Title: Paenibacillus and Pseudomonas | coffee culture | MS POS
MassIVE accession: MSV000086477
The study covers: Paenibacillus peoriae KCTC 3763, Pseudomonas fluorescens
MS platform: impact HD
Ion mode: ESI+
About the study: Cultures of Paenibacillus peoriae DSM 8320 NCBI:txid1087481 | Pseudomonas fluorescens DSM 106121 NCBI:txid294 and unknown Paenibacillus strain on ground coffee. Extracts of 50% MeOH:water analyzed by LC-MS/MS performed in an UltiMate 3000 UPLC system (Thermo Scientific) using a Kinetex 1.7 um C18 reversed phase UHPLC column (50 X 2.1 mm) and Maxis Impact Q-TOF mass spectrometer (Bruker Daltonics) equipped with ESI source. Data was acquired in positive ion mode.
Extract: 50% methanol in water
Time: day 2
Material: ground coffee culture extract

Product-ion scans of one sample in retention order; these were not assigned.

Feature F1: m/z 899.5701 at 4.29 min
{86.049; 2937 / 216.073; 1459 / 241.130; 2142 / 320.146; 2964 / 326.228; 1169 / 354.225; 9863 / 355.226; 2267 / 467.316; 10000 / 468.319; 3259 / 580.412; 2490 / 581.304; 1340 / 896.440; 1768 / 897.382; 1833 / 897.506; 1702}

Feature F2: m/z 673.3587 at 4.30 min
{80.985; 315 / 86.048; 197 / 95.002; 154 / 120.039; 527 / 154.088; 244 / 158.082; 181 / 195.058; 784 / 329.128; 175 / 333.157; 173 / 371.156; 1025 / 372.158; 160 / 670.331; 717 / 671.352; 462 / 673.360; 10000}

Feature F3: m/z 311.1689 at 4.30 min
{91.007; 608 / 95.001; 682 / 107.041; 819 / 109.056; 919 / 111.001; 904 / 133.062; 611 / 149.022; 626 / 151.076; 982 / 153.020; 2864 / 181.093; 923 / 191.080; 1323 / 209.090; 10000 / 210.091; 1360 / 237.089; 1522}

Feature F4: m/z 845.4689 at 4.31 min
{195.058; 10000 / 196.061; 892 / 842.498; 584 / 843.406; 587 / 845.481; 6689}

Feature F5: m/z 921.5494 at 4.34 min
{86.048; 346 / 211.190; 346 / 267.187; 1796 / 320.145; 447 / 483.273; 642 / 491.284; 302 / 606.465; 424 / 607.303; 339 / 774.479; 546 / 775.483; 335 / 918.480; 348 / 919.381; 289 / 919.500; 339 / 921.552; 10000}

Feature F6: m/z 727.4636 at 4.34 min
{72.029; 1157 / 157.099; 812 / 185.098; 841 / 245.164; 1052 / 295.147; 2163 / 313.159; 4680 / 314.163; 841 / 384.239; 1232 / 394.223; 6021 / 395.227; 1431 / 412.235; 10000 / 413.239; 2251 / 483.276; 7788 / 484.279; 2349}

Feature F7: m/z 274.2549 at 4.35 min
{70.012; 540 / 88.028; 1523 / 106.041; 1188 / 107.042; 667 / 134.056; 471 / 136.038; 535 / 146.024; 612 / 171.082; 426 / 195.059; 1201 / 217.070; 490 / 256.245; 1786 / 272.074; 803 / 272.109; 734 / 274.255; 10000}

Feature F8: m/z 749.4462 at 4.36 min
{523.271; 201 / 524.275; 81 / 590.352; 219 / 592.336; 124 / 618.347; 106 / 636.360; 1646 / 637.361; 455 / 638.370; 128 / 705.419; 145 / 731.438; 135 / 749.447; 10000}

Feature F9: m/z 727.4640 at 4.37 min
{72.029; 1545 / 157.099; 929 / 185.099; 775 / 245.163; 1010 / 295.147; 2112 / 313.159; 6006 / 314.163; 792 / 384.239; 1102 / 394.223; 6309 / 395.227; 1716 / 412.235; 10000 / 413.238; 2712 / 483.275; 7842 / 484.278; 2126}

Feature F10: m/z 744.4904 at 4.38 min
{86.048; 1796 / 195.061; 3269 / 245.163; 1507 / 295.148; 1749 / 313.159; 4190 / 338.252; 1772 / 394.223; 5328 / 398.233; 1854 / 412.235; 9097 / 413.236; 2032 / 483.276; 10000 / 484.275; 2396 / 523.267; 1414 / 636.357; 9687}

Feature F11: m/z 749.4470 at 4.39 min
{195.059; 143 / 338.252; 234 / 398.230; 210 / 484.273; 111 / 523.273; 239 / 524.273; 142 / 590.354; 170 / 592.331; 167 / 636.357; 1801 / 637.363; 484 / 705.424; 141 / 746.462; 170 / 747.465; 120 / 749.447; 10000}

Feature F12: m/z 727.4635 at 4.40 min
{72.030; 1161 / 185.098; 1466 / 295.147; 2444 / 313.159; 4202 / 338.252; 1420 / 384.236; 1989 / 394.224; 6704 / 395.226; 1857 / 398.233; 1510 / 412.235; 10000 / 413.237; 3508 / 416.207; 1343 / 483.276; 8232 / 484.279; 2585}

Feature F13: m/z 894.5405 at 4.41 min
{195.058; 219 / 211.119; 115 / 320.144; 147 / 327.211; 150 / 440.309; 128 / 441.305; 160 / 467.316; 162 / 575.338; 259 / 576.346; 240 / 747.464; 545 / 748.467; 338 / 892.475; 145 / 892.523; 172 / 894.540; 10000}

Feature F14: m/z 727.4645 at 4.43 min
{72.028; 1073 / 157.099; 1746 / 185.099; 1292 / 295.146; 2490 / 313.160; 6104 / 384.238; 1282 / 394.222; 8882 / 395.225; 1224 / 412.234; 10000 / 413.237; 1897 / 416.209; 1301 / 483.277; 7163 / 484.278; 3428 / 596.365; 958}

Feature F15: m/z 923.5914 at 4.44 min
{196.067; 1833 / 281.166; 1846 / 309.165; 5205 / 408.241; 6606 / 409.243; 1857 / 491.280; 9800 / 492.284; 3096 / 509.293; 4526 / 590.354; 10000 / 591.359; 3420 / 608.366; 4890 / 609.369; 1573 / 679.406; 8008 / 680.408; 3347}

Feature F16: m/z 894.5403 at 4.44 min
{86.048; 186 / 136.038; 177 / 195.058; 319 / 216.073; 164 / 327.219; 160 / 354.224; 144 / 747.470; 446 / 748.463; 166 / 891.402; 166 / 891.505; 195 / 892.373; 137 / 892.470; 146 / 892.512; 224 / 894.540; 10000}

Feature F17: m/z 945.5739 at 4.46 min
{211.118; 73 / 309.165; 74 / 352.206; 158 / 393.239; 288 / 451.284; 122 / 534.326; 100 / 591.356; 93 / 592.367; 74 / 633.394; 93 / 832.490; 330 / 833.500; 172 / 942.581; 75 / 943.499; 98 / 945.574; 10000}

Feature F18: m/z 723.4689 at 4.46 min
{86.048; 3770 / 173.060; 4468 / 174.063; 544 / 286.159; 748 / 297.199; 1877 / 325.196; 10000 / 326.201; 1884 / 338.251; 635 / 412.236; 578 / 438.289; 7349 / 439.292; 1908 / 551.378; 819}

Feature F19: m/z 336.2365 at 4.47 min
{98.930; 1016 / 120.042; 1301 / 122.055; 1165 / 152.107; 1179 / 194.086; 2561 / 195.058; 4282 / 195.090; 1016 / 208.105; 1437 / 215.091; 1301 / 265.074; 1030 / 334.089; 1003 / 334.123; 1788 / 334.223; 3184 / 336.237; 10000}

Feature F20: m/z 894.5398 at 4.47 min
{136.040; 99 / 239.156; 103 / 320.142; 163 / 327.211; 205 / 338.256; 137 / 352.246; 174 / 440.307; 98 / 465.334; 140 / 483.279; 143 / 747.468; 590 / 748.459; 189 / 891.512; 107 / 892.531; 217 / 894.542; 10000}

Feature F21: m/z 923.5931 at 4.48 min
{281.166; 1400 / 309.164; 5620 / 408.238; 5566 / 491.282; 8784 / 492.285; 2417 / 509.293; 5371 / 510.296; 1333 / 590.355; 10000 / 591.357; 2837 / 608.367; 4116 / 609.369; 1293 / 679.405; 6885 / 680.409; 2825 / 792.496; 1621}

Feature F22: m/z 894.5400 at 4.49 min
{86.048; 108 / 239.151; 107 / 320.147; 187 / 327.213; 142 / 328.215; 102 / 352.241; 137 / 440.302; 77 / 465.340; 204 / 578.427; 87 / 747.465; 463 / 748.467; 331 / 891.477; 100 / 892.514; 163 / 894.540; 10000}

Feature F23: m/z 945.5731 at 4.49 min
{195.058; 132 / 338.155; 76 / 393.236; 103 / 409.243; 77 / 440.298; 68 / 493.285; 82 / 591.366; 79 / 633.399; 68 / 673.351; 91 / 832.485; 258 / 833.489; 166 / 943.438; 67 / 943.533; 67 / 945.573; 10000}

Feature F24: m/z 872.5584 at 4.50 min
{86.048; 1263 / 155.046; 532 / 214.116; 622 / 320.144; 4382 / 321.148; 847 / 327.212; 10000 / 328.215; 1626 / 433.235; 806 / 440.305; 7915 / 441.307; 1890 / 553.392; 1823 / 554.400; 673}

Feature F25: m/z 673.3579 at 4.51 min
{195.059; 454 / 269.078; 220 / 290.192; 135 / 327.155; 164 / 337.219; 213 / 338.249; 385 / 371.156; 356 / 372.153; 150 / 437.185; 157 / 571.286; 323 / 670.277; 151 / 671.284; 136 / 671.396; 169 / 673.359; 10000}

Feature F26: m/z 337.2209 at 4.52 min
{137.023; 457 / 150.093; 272 / 180.068; 1187 / 194.084; 995 / 195.058; 742 / 208.101; 269 / 253.082; 315 / 259.101; 415 / 267.087; 300 / 292.970; 342 / 309.196; 285 / 335.121; 381 / 335.228; 282 / 337.222; 10000}

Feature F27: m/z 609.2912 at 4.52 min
{119.044; 5576 / 120.048; 620 / 129.014; 416 / 135.042; 2881 / 195.059; 10000 / 196.061; 1063 / 337.222; 629}

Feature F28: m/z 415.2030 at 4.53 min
{107.042; 1593 / 119.044; 10000 / 120.047; 1555 / 133.027; 490 / 135.042; 1268 / 195.059; 523 / 223.076; 604 / 241.084; 1362 / 259.099; 1094 / 353.187; 1788 / 371.196; 2676 / 372.204; 731}

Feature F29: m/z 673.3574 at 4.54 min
{195.060; 917 / 243.148; 507 / 269.080; 351 / 336.234; 405 / 337.217; 770 / 338.227; 322 / 359.203; 554 / 371.156; 609 / 437.187; 309 / 516.763; 570 / 670.261; 322 / 671.256; 347 / 671.389; 400 / 673.357; 10000}

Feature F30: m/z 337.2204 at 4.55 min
{107.042; 640 / 120.039; 837 / 122.059; 576 / 194.087; 1698 / 195.056; 1153 / 200.082; 576 / 202.058; 719 / 228.077; 576 / 235.074; 679 / 292.973; 1027 / 309.199; 695 / 335.146; 671 / 335.208; 1343 / 337.223; 10000}

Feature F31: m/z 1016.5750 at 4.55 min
{483.278; 219 / 491.280; 108 / 513.303; 105 / 583.341; 104 / 588.330; 114 / 590.364; 233 / 597.369; 247 / 608.367; 105 / 661.389; 103 / 688.418; 115 / 945.533; 152 / 1013.601; 144 / 1014.522; 108 / 1016.575; 10000}

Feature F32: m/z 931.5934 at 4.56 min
{86.048; 112 / 195.058; 150 / 320.141; 129 / 325.201; 87 / 338.155; 105 / 377.173; 105 / 437.189; 97 / 505.331; 131 / 577.386; 87 / 818.503; 244 / 819.508; 128 / 928.563; 217 / 929.574; 581 / 931.592; 10000}

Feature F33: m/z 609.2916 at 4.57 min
{119.044; 6079 / 120.044; 555 / 135.043; 2817 / 138.028; 457 / 195.058; 10000 / 196.061; 1165 / 292.195; 537 / 336.235; 498 / 337.222; 1354 / 338.244; 630 / 606.280; 501 / 606.322; 501 / 607.251; 501 / 607.292; 532}

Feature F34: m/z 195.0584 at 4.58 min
{83.011; 596 / 110.028; 2301 / 123.002; 1215 / 138.028; 10000 / 139.031; 617 / 195.059; 3003}

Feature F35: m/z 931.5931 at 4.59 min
{195.060; 75 / 311.214; 58 / 325.194; 96 / 377.173; 147 / 424.311; 73 / 478.300; 77 / 496.312; 59 / 576.372; 72 / 818.508; 219 / 819.513; 128 / 887.550; 64 / 928.564; 166 / 929.564; 172 / 931.594; 10000}

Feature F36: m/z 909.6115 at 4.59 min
{182.086; 4524 / 295.184; 8164 / 311.215; 1458 / 394.260; 6958 / 395.262; 1332 / 477.302; 7612 / 478.304; 2235 / 495.313; 5020 / 576.374; 10000 / 577.377; 3416 / 594.387; 3584 / 665.426; 8921 / 666.429; 2683 / 778.510; 1711}

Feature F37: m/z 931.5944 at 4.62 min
{325.197; 226 / 326.200; 103 / 377.172; 457 / 378.172; 216 / 438.289; 283 / 439.290; 160 / 551.378; 137 / 577.377; 106 / 666.429; 99 / 818.504; 248 / 819.511; 123 / 928.593; 91 / 929.567; 114 / 931.593; 10000}

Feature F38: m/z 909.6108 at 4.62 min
{182.086; 4910 / 295.183; 8350 / 394.260; 7505 / 395.262; 1715 / 477.300; 8091 / 478.305; 2112 / 495.312; 4734 / 496.315; 1615 / 576.375; 10000 / 577.378; 3430 / 594.386; 3391 / 665.425; 8726 / 666.430; 2502 / 778.511; 1608}

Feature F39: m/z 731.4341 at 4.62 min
{195.056; 76 / 437.268; 157 / 505.259; 257 / 506.260; 87 / 520.306; 140 / 572.340; 265 / 573.342; 104 / 600.342; 75 / 618.346; 1693 / 619.348; 553 / 620.356; 146 / 729.405; 73 / 731.436; 10000}

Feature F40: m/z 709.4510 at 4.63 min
{72.029; 923 / 157.100; 887 / 183.082; 494 / 185.097; 758 / 195.058; 894 / 245.163; 460 / 295.147; 6284 / 296.149; 834 / 366.222; 1059 / 394.223; 10000 / 395.229; 2048 / 465.264; 3630 / 466.266; 1345 / 578.355; 470}

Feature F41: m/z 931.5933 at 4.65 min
{86.048; 179 / 155.047; 115 / 325.197; 544 / 326.198; 135 / 377.170; 972 / 378.174; 396 / 438.289; 527 / 439.291; 321 / 551.379; 139 / 818.504; 281 / 819.506; 141 / 928.563; 195 / 929.571; 113 / 931.593; 10000}

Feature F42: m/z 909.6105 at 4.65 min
{182.086; 5049 / 295.183; 7998 / 296.187; 1614 / 394.259; 5747 / 395.263; 1771 / 477.302; 7554 / 478.304; 2197 / 495.313; 5303 / 496.312; 1301 / 576.374; 10000 / 577.377; 2839 / 594.386; 3079 / 665.426; 8257 / 666.427; 3003}

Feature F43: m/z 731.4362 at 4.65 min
{120.038; 140 / 195.057; 192 / 407.214; 111 / 437.183; 245 / 437.266; 139 / 438.271; 121 / 505.259; 401 / 520.309; 218 / 572.340; 171 / 601.336; 109 / 618.348; 2029 / 619.351; 485 / 728.428; 255 / 731.436; 10000}

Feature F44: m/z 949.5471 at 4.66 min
{293.166; 200 / 320.142; 231 / 377.172; 117 / 403.259; 111 / 406.256; 123 / 516.351; 104 / 519.348; 144 / 630.423; 83 / 632.437; 84 / 903.527; 145 / 909.547; 183 / 946.555; 87 / 947.571; 258 / 949.547; 10000}

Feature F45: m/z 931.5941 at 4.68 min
{86.049; 168 / 155.047; 181 / 325.197; 684 / 326.199; 215 / 377.170; 1163 / 378.174; 456 / 438.288; 620 / 439.291; 425 / 551.381; 233 / 818.502; 265 / 819.511; 147 / 927.567; 231 / 928.565; 323 / 931.594; 10000}

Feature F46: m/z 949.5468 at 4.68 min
{293.168; 213 / 311.215; 291 / 320.144; 784 / 377.173; 289 / 403.257; 290 / 424.310; 413 / 516.353; 247 / 519.347; 304 / 537.401; 199 / 632.434; 224 / 903.531; 300 / 909.544; 254 / 947.565; 283 / 949.548; 10000}

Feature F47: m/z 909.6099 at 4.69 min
{182.086; 5459 / 295.183; 9590 / 366.263; 1519 / 394.259; 7588 / 395.264; 1470 / 477.301; 8809 / 478.306; 2480 / 495.313; 6016 / 496.314; 1455 / 576.375; 10000 / 577.375; 2598 / 594.385; 3928 / 665.424; 8647 / 666.429; 3660}

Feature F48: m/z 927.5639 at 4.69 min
{86.048; 1738 / 155.046; 1294 / 267.186; 1769 / 295.183; 2008 / 325.198; 4541 / 377.170; 10000 / 378.174; 1672 / 438.290; 6826 / 439.292; 1721 / 477.303; 2109 / 551.379; 1841 / 576.376; 2334 / 665.424; 2339 / 927.564; 6353}

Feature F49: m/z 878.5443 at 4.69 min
{86.049; 58 / 120.040; 54 / 182.094; 57 / 195.058; 176 / 311.215; 86 / 320.145; 147 / 325.195; 68 / 731.473; 645 / 732.480; 357 / 733.471; 76 / 875.393; 69 / 875.496; 61 / 876.521; 240 / 878.546; 10000}

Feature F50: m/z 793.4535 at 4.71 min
{195.058; 130 / 249.139; 93 / 275.155; 87 / 320.140; 115 / 321.148; 150 / 337.259; 513 / 338.260; 127 / 568.310; 93 / 628.368; 81 / 646.380; 1716 / 647.382; 496 / 648.385; 171 / 791.469; 250 / 793.454; 10000}

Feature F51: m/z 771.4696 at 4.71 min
{70.013; 673 / 86.048; 1626 / 155.047; 1869 / 320.144; 10000 / 321.148; 1836 / 339.215; 1453 / 433.234; 627 / 452.305; 415}

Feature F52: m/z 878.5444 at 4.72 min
{120.043; 147 / 136.040; 186 / 195.059; 330 / 295.183; 153 / 311.211; 227 / 320.145; 148 / 390.155; 148 / 662.847; 137 / 731.470; 667 / 732.487; 219 / 875.300; 203 / 875.434; 137 / 876.496; 1223 / 878.545; 10000}

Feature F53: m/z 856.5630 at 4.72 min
{86.047; 2151 / 155.047; 1635 / 195.061; 842 / 198.119; 944 / 227.148; 944 / 311.216; 10000 / 312.219; 2676 / 320.144; 5435 / 321.151; 839 / 424.309; 7993 / 425.312; 2542 / 433.236; 800 / 537.403; 2352 / 538.400; 955}

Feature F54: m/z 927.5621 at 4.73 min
{86.047; 888 / 155.044; 701 / 267.184; 853 / 295.182; 694 / 325.195; 2915 / 377.171; 4421 / 378.174; 1043 / 438.291; 2869 / 439.296; 670 / 551.375; 949 / 576.374; 685 / 665.426; 1165 / 925.503; 1118 / 927.564; 10000}

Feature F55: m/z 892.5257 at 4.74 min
{320.144; 87 / 321.148; 57 / 325.199; 68 / 438.290; 79 / 439.292; 60 / 745.452; 731 / 746.455; 271 / 747.461; 61 / 892.526; 10000}

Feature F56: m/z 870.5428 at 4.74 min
{86.047; 1937 / 155.047; 1124 / 297.200; 1039 / 319.160; 1409 / 320.145; 8696 / 321.148; 1599 / 325.197; 8140 / 326.200; 1573 / 410.291; 450 / 433.237; 931 / 438.289; 10000 / 439.291; 2576 / 551.378; 2600 / 552.382; 877}

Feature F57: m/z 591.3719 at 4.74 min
{195.059; 1169 / 283.001; 246 / 292.209; 263 / 313.261; 313 / 320.237; 294 / 347.182; 241 / 365.192; 1597 / 380.237; 289 / 381.192; 238 / 432.273; 661 / 454.739; 364 / 478.284; 5483 / 479.281; 1052 / 591.372; 10000}

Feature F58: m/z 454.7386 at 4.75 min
{120.039; 4329 / 195.058; 712 / 349.673; 541 / 352.687; 3896 / 353.187; 1694 / 353.689; 680 / 358.197; 657 / 358.696; 536 / 381.199; 10000 / 381.701; 4036 / 382.202; 1252 / 454.739; 3843}

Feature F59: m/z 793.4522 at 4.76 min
{86.048; 633 / 184.043; 510 / 195.058; 763 / 320.238; 530 / 337.258; 1860 / 338.263; 489 / 360.219; 421 / 454.742; 410 / 646.380; 2524 / 647.380; 780 / 790.333; 434 / 790.437; 403 / 791.473; 711 / 793.451; 10000}

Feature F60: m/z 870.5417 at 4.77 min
{86.048; 2451 / 155.047; 1310 / 297.199; 1013 / 320.145; 10000 / 321.148; 1968 / 325.196; 8853 / 326.200; 1650 / 410.292; 470 / 433.236; 1029 / 438.288; 9746 / 439.292; 2473 / 551.378; 2356 / 552.381; 760}

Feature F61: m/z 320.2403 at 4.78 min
{95.006; 326 / 104.949; 326 / 105.027; 280 / 126.017; 261 / 147.079; 410 / 156.043; 268 / 180.108; 295 / 209.135; 422 / 225.011; 391 / 278.115; 265 / 300.186; 311 / 318.228; 433 / 320.241; 10000}

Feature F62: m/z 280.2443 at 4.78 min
{67.001; 1539 / 79.004; 2312 / 81.020; 8193 / 83.036; 2500 / 93.022; 3508 / 95.039; 10000 / 97.019; 2305 / 105.025; 2393 / 109.057; 5220 / 119.044; 3010 / 121.059; 1909 / 123.077; 2305 / 124.961; 2111 / 133.063; 1620}

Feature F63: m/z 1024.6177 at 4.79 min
{195.061; 116 / 477.295; 144 / 570.321; 85 / 576.374; 108 / 589.341; 91 / 665.426; 133 / 669.397; 105 / 670.412; 138 / 759.446; 102 / 911.526; 278 / 912.553; 118 / 1021.573; 147 / 1022.597; 124 / 1024.620; 10000}

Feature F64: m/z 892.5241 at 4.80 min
{195.059; 105 / 235.119; 129 / 320.144; 331 / 321.145; 66 / 325.198; 101 / 348.214; 202 / 352.245; 120 / 461.304; 194 / 465.338; 89 / 574.399; 71 / 575.406; 62 / 745.450; 818 / 746.452; 257 / 892.525; 10000}

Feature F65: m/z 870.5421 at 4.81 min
{86.048; 2103 / 155.046; 1316 / 195.058; 421 / 297.199; 919 / 319.162; 426 / 320.144; 9775 / 321.146; 1602 / 325.197; 8755 / 326.199; 1527 / 433.238; 1108 / 438.289; 10000 / 439.291; 2581 / 551.378; 2119 / 552.382; 746}

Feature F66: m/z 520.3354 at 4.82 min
{104.062; 1190 / 124.960; 595 / 184.043; 10000 / 185.046; 669 / 520.336; 1537}

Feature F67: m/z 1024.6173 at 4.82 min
{104.062; 341 / 184.042; 471 / 325.195; 309 / 477.303; 526 / 483.242; 504 / 520.331; 792 / 521.338; 292 / 542.323; 677 / 543.316; 258 / 665.424; 357 / 1020.555; 573 / 1021.550; 1209 / 1022.564; 414 / 1024.617; 10000}

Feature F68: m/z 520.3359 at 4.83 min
{86.048; 455 / 104.062; 2156 / 124.959; 685 / 184.043; 10000 / 185.046; 598 / 520.336; 1671}

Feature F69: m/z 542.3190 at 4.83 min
{86.047; 493 / 104.062; 2917 / 146.945; 2080 / 337.259; 1395 / 483.243; 10000 / 484.246; 2732 / 485.249; 545 / 542.318; 1296}

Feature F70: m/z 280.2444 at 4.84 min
{79.004; 2756 / 81.020; 6416 / 91.008; 3259 / 95.040; 10000 / 97.019; 2350 / 104.063; 2399 / 107.040; 2805 / 109.058; 5308 / 112.948; 2295 / 119.044; 2629 / 121.059; 2350 / 133.062; 3225 / 184.045; 4565 / 198.940; 2289}

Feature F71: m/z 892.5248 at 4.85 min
{235.120; 497 / 320.146; 939 / 321.147; 176 / 323.219; 137 / 348.215; 374 / 349.199; 162 / 351.212; 238 / 461.306; 416 / 462.300; 176 / 464.307; 235 / 542.312; 138 / 745.452; 717 / 746.456; 290 / 892.524; 10000}

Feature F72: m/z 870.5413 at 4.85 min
{86.048; 2054 / 155.047; 1742 / 195.060; 588 / 297.199; 847 / 320.144; 10000 / 321.147; 1815 / 325.197; 7114 / 326.200; 1570 / 410.292; 489 / 433.236; 1028 / 438.288; 8716 / 439.292; 2445 / 551.378; 1733 / 552.377; 512}

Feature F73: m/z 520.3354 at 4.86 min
{86.048; 610 / 104.063; 2090 / 124.959; 617 / 184.043; 10000 / 185.046; 611 / 520.336; 1431}

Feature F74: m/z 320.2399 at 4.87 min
{80.983; 293 / 209.138; 1997 / 211.114; 236 / 303.071; 275 / 318.220; 239 / 320.240; 10000}

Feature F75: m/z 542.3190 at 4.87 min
{104.062; 3154 / 146.945; 2402 / 195.058; 413 / 320.241; 1201 / 337.259; 1750 / 338.263; 587 / 483.243; 10000 / 484.246; 2179 / 485.250; 480 / 542.320; 1249}

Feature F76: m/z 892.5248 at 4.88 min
{182.089; 615 / 195.059; 373 / 235.121; 701 / 295.182; 915 / 320.144; 1218 / 320.236; 367 / 348.214; 567 / 351.215; 538 / 394.257; 336 / 461.311; 684 / 477.301; 959 / 576.376; 509 / 745.453; 994 / 892.526; 10000}

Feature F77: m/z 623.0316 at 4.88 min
{320.240; 1518 / 321.243; 1236 / 351.944; 750 / 393.957; 1115 / 413.968; 1266 / 415.963; 1220 / 455.980; 1401 / 457.975; 647 / 475.988; 1529 / 477.983; 3374 / 540.004; 8224 / 541.007; 1134 / 558.014; 3075 / 623.033; 10000}

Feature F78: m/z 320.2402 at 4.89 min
{138.040; 482 / 147.078; 349 / 194.111; 1105 / 209.137; 8672 / 210.140; 737 / 318.115; 410 / 318.224; 2310 / 320.240; 10000}

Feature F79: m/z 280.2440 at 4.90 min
{79.005; 2101 / 81.020; 5918 / 83.036; 2423 / 91.007; 2664 / 93.023; 2018 / 95.038; 10000 / 97.019; 2198 / 105.026; 2401 / 107.041; 2393 / 109.057; 4351 / 114.048; 2010 / 119.044; 2266 / 121.057; 2146 / 133.061; 3240}

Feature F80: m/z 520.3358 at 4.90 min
{86.047; 656 / 104.063; 1802 / 124.959; 781 / 146.945; 845 / 184.043; 10000 / 185.046; 786 / 313.258; 893 / 459.243; 615 / 520.336; 1394}

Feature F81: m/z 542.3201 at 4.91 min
{86.048; 985 / 104.062; 3264 / 146.945; 1935 / 195.060; 1874 / 196.058; 512 / 318.221; 697 / 320.242; 1924 / 321.242; 612 / 337.257; 2236 / 338.260; 598 / 483.184; 441 / 483.242; 10000 / 484.247; 2273 / 542.318; 1760}

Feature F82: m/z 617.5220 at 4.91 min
{195.058; 414 / 318.225; 6079 / 319.227; 1626 / 320.240; 10000 / 321.244; 2256 / 393.960; 1015 / 415.962; 589 / 455.979; 684 / 475.987; 975 / 477.982; 1285 / 540.002; 3772 / 558.014; 1613}

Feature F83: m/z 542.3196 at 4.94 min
{86.048; 842 / 104.062; 3276 / 134.964; 413 / 146.945; 2437 / 195.058; 1093 / 318.223; 1785 / 320.242; 814 / 337.188; 413 / 337.260; 1580 / 483.246; 10000 / 484.245; 3020 / 485.249; 455 / 542.319; 1426}

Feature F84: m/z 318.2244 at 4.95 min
{95.999; 202 / 109.056; 117 / 124.001; 103 / 149.024; 165 / 238.067; 103 / 244.089; 108 / 259.067; 108 / 316.212; 144 / 316.281; 161 / 318.224; 10000}

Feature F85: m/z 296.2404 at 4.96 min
{79.003; 1836 / 81.020; 4468 / 93.023; 2651 / 95.039; 1752 / 107.043; 2334 / 109.057; 4182 / 119.043; 2114 / 121.060; 1862 / 127.073; 2444 / 137.059; 1526 / 139.075; 1810 / 155.109; 2217 / 169.089; 10000 / 279.214; 1785}

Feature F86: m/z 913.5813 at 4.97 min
{195.059; 161 / 253.170; 512 / 320.145; 548 / 321.150; 167 / 366.264; 1028 / 367.271; 167 / 433.239; 147 / 479.351; 903 / 480.358; 464 / 496.328; 178 / 518.315; 548 / 592.441; 401 / 800.497; 221 / 913.581; 10000}

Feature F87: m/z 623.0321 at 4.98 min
{195.058; 495 / 291.918; 411 / 318.224; 973 / 331.939; 593 / 393.958; 1387 / 413.966; 1166 / 415.961; 1156 / 455.978; 1160 / 475.987; 1530 / 477.983; 2678 / 540.002; 7643 / 541.005; 1018 / 558.014; 2949 / 623.031; 10000}

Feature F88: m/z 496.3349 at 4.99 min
{86.047; 527 / 104.062; 2188 / 124.959; 624 / 184.043; 10000 / 185.046; 582 / 496.335; 1318}

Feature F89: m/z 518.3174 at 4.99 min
{86.048; 695 / 104.062; 3738 / 146.945; 2499 / 184.043; 4868 / 195.060; 530 / 313.258; 2527 / 459.242; 10000 / 460.244; 2229 / 518.317; 1088}

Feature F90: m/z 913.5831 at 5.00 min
{182.090; 101 / 195.058; 104 / 253.168; 107 / 295.185; 116 / 318.222; 206 / 320.144; 112 / 366.262; 273 / 459.251; 81 / 479.356; 158 / 518.319; 175 / 800.496; 292 / 801.502; 87 / 911.576; 127 / 913.581; 10000}

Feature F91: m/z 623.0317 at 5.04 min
{289.921; 661 / 318.226; 609 / 331.939; 872 / 351.949; 711 / 393.960; 1286 / 413.966; 1277 / 415.963; 1177 / 455.979; 1529 / 475.988; 1876 / 477.984; 3358 / 540.002; 9372 / 541.005; 938 / 558.014; 3117 / 623.032; 10000}
